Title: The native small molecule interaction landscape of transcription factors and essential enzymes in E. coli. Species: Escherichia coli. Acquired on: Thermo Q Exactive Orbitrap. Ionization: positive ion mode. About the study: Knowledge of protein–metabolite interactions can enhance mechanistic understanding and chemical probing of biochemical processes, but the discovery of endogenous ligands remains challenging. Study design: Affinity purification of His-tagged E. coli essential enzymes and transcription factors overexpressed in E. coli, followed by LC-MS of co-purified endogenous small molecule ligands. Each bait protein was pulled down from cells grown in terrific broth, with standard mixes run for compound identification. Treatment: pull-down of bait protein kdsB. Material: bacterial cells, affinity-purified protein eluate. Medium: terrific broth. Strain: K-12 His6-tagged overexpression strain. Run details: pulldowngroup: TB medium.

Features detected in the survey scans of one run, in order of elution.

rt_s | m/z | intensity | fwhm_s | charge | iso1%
5 | 229.121 | 3.4e4 | 9 | - | -
7 | 308.093 | 3.0e4 | 8 | - | -
9 | 259.108 | 3.1e4 | 8 | - | -
9 | 877.817 | 2.8e4 | 10 | - | -
13 | 203.242 | 8.5e4 | 9 | - | -
15 | 152.070 | 2.9e4 | 8 | - | -
15 | 196.070 | 1.9e4 | 13 | - | -
16 | 130.987 | 3.0e4 | 8 | - | -
17 | 201.232 | 2.9e4 | 13 | - | -
17 | 214.034 | 2.9e4 | 13 | - | -
18 | 393.828 | 2.5e4 | 10 | - | -
25 | 323.173 | 3.7e4 | 17 | - | -
25 | 246.077 | 3.5e4 | 9 | - | -
26 | 286.865 | 3.4e4 | 12 | - | -
27 | 327.160 | 4.5e4 | 15 | - | -
29 | 704.800 | 3.1e4 | 31 | - | -
29 | 105.131 | 2.4e4 | 22 | - | -
30 | 127.131 | 3.2e4 | 10 | - | -
31 | 279.179 | 4.1e4 | 26 | - | -
31 | 235.144 | 3.2e4 | 13 | - | -
33 | 203.243 | 8.6e4 | 5 | - | -
33 | 117.147 | 4.9e4 | 41 | - | -
34 | 222.042 | 4.2e4 | 24 | - | -
34 | 365.147 | 3.1e4 | 5 | - | -
35 | 353.207 | 7.2e4 | 46 | - | -
42 | 162.022 | 2.8e4 | 5 | - | -
42 | 248.128 | 2.3e4 | 13 | - | -
43 | 258.023 | 3.6e4 | 18 | - | -
45 | 214.034 | 3.5e4 | 8 | - | -
48 | 235.141 | 5.8e4 | 35 | - | -
48 | 300.012 | 4.6e4 | 22 | - | -
48 | 877.814 | 3.5e4 | 9 | - | -
51 | 309.168 | 8.0e4 | 6 | - | -
51 | 193.050 | 4.2e4 | 15 | - | -
51 | 224.257 | 3.7e4 | 6 | - | -
53 | 152.070 | 7.0e4 | 6 | - | -
74 | 159.149 | 8.4e4 | 20 | - | -
77 | 224.086 | 8.8e4 | 33 | - | -
78 | 304.026 | 8.1e4 | 33 | - | -
79 | 148.111 | 4.9e4 | 12 | - | -
81 | 1406.945 | 6.1e4 | 13 | - | -
83 | 164.920 | 6.3e4 | 33 | - | -
85 | 282.044 | 8.9e4 | 28 | - | -
85 | 415.036 | 6.8e4 | 22 | - | -
86 | 344.019 | 7.8e4 | 11 | - | -
87 | 575.111 | 5.0e4 | 21 | - | -
87 | 185.889 | 4.8e4 | 9 | - | -
87 | 727.978 | 4.7e4 | 11 | - | -
89 | 384.011 | 6.8e4 | 21 | - | -
89 | 108.081 | 5.7e4 | 16 | - | -
90 | 260.063 | 8.8e4 | 32 | - | -
90 | 554.826 | 3.9e4 | 6 | - | -
91 | 118.225 | 4.6e4 | 19 | - | -
92 | 160.133 | 7.7e4 | 27 | - | -
94 | 115.123 | 5.4e4 | 12 | - | -
94 | 118.020 | 4.3e4 | 23 | - | -
95 | 322.037 | 5.2e4 | 9 | - | -
95 | 341.996 | 3.9e4 | 15 | - | -
96 | 302.004 | 7.1e4 | 13 | - | -
96 | 146.153 | 4.8e4 | 23 | - | -
97 | 302.228 | 7.1e4 | 41 | - | -
97 | 407.967 | 5.5e4 | 19 | - | -
97 | 118.259 | 5.1e4 | 28 | - | -
97 | 118.153 | 3.9e4 | 19 | - | -
100 | 258.216 | 7.0e4 | 19 | - | -
100 | 526.830 | 3.8e4 | 9 | - | -
102 | 1052.755 | 5.1e4 | 27 | - | -
102 | 833.941 | 4.2e4 | 15 | - | -
105 | 132.138 | 4.2e4 | 10 | - | -
105 | 342.896 | 4.1e4 | 8 | - | -
106 | 220.894 | 8.4e4 | 33 | - | -
106 | 906.773 | 6.4e4 | 14 | - | -
106 | 170.950 | 5.5e4 | 8 | - | -
106 | 778.828 | 4.3e4 | 13 | - | -
106 | 990.757 | 3.9e4 | 10 | - | -
109 | 884.791 | 6.6e4 | 18 | - | -
109 | 162.148 | 3.8e4 | 14 | - | -
111 | 749.961 | 3.4e4 | 10 | - | -
111 | 222.962 | 3.1e4 | 13 | - | -
114 | 326.858 | 7.1e4 | 74 | - | -
114 | 260.886 | 5.4e4 | 29 | - | -
115 | 134.117 | 4.2e4 | 14 | - | -
116 | 221.892 | 6.2e4 | 73 | - | -
116 | 877.817 | 3.8e4 | 13 | - | -
116 | 105.131 | 3.4e4 | 24 | - | -
119 | 319.189 | 5.1e4 | 55 | - | -
122 | 241.231 | 5.2e4 | 14 | - | -
122 | 111.092 | 4.3e4 | 9 | - | -
123 | 146.925 | 8.2e4 | 36 | - | -
123 | 568.783 | 4.4e4 | 19 | - | -
123 | 451.988 | 3.8e4 | 21 | - | -
124 | 154.922 | 6.1e4 | 33 | - | -
124 | 502.811 | 4.1e4 | 27 | - | -
124 | 224.912 | 3.5e4 | 24 | - | -
125 | 608.775 | 2.9e4 | 13 | - | -
127 | 260.063 | 5.2e4 | 29 | - | -
128 | 202.083 | 6.0e4 | 32 | - | -
128 | 462.819 | 5.7e4 | 31 | - | -
128 | 242.218 | 3.4e4 | 12 | - | -
129 | 196.070 | 7.0e4 | 28 | - | -
